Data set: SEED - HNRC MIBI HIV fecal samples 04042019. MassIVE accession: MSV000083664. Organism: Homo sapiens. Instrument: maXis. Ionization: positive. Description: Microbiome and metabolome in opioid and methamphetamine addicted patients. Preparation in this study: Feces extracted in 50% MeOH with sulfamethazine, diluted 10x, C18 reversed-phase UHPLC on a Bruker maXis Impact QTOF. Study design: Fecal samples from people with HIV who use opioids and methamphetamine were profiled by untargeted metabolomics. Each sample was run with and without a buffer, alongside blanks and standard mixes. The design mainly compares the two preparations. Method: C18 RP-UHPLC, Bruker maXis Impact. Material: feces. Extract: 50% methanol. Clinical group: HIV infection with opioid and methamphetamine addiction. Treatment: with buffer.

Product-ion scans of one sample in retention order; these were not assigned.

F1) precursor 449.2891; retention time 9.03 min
121.0987 ... 7; 184.8898 ... 9; 185.8940 ... 5; 187.0369 ... 13; 449.2884 ... 100

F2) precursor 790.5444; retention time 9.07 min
164.9231 ... 3; 184.0727 ... 2; 222.8800 ... 2; 790.5453 ... 100

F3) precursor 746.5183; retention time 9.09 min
133.0864 ... 1; 164.9209 ... 1; 222.8778 ... 2; 282.2871 ... 1; 360.7749 ... 1; 746.5177 ... 100

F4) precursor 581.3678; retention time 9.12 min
80.9496 ... 3; 142.9392 ... 5; 164.9188 ... 10; 184.8884 ... 4; 581.3679 ... 100

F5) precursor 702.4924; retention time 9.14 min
658.4756 ... 1; 702.4911 ... 100

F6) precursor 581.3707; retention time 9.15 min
164.9198 ... 15; 184.8875 ... 3; 581.3650 ... 100

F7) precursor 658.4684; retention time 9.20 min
184.8876 ... 4; 405.2553 ... 4; 658.4664 ... 100

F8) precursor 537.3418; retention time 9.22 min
142.0273 ... 5; 184.8916 ... 5; 185.8922 ... 3; 242.8468 ... 4; 281.2936 ... 2; 282.2820 ... 20; 283.2803 ... 7; 299.3047 ... 4; 346.7935 ... 2; 535.2723 ... 3; 537.3420 ... 100

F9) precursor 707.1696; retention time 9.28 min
73.0480 ... 2; 164.9220 ... 2; 184.0742 ... 2; 207.0335 ... 1; 223.0659 ... 4; 225.0563 ... 3; 266.9987 ... 2; 281.0503 ... 3; 282.2869 ... 1; 283.0524 ... 1; 285.0449 ... 1; 287.0099 ... 2; 299.0843 ... 2; 341.0187 ... 2; 343.0168 ... 1; 355.0713 ... 5; 356.0724 ... 2; 357.0695 ... 5; 371.1025 ... 2; 372.1018 ... 2; 373.0986 ... 2; 427.3214 ... 2; 506.3000 ... 2; 705.5075 ... 2; 707.1694 ... 100

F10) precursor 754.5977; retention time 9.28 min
121.0659 ... 6; 147.1175 ... 6; 161.1306 ... 18; 173.1320 ... 8; 178.1245 ... 8; 182.1183 ... 6; 184.8877 ... 8; 255.2122 ... 46; 256.2133 ... 14; 257.2234 ... 6; 537.4626 ... 15; 538.4683 ... 10; 647.5405 ... 13; 648.5381 ... 8; 676.5649 ... 24; 677.5688 ... 24; 678.5668 ... 7; 692.5650 ... 11; 693.5643 ... 6; 694.5784 ... 100; 695.5776 ... 71; 696.5895 ... 12; 736.5884 ... 18; 737.5905 ... 12; 738.5992 ... 6; 752.6293 ... 6; 754.5929 ... 81

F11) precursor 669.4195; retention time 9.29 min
80.9495 ... 3; 147.0680 ... 3; 221.0855 ... 7; 242.8450 ... 4; 266.9992 ... 5; 281.0512 ... 3; 341.0204 ... 18; 342.0190 ... 3; 343.0065 ... 3; 355.0713 ... 4; 359.0334 ... 11; 360.0301 ... 4; 400.9863 ... 3; 652.5755 ... 3; 669.4195 ... 100

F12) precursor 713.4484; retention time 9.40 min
277.2097 ... 4; 414.2971 ... 7; 416.3196 ... 9; 710.1682 ... 8; 711.1788 ... 6; 713.4470 ... 100
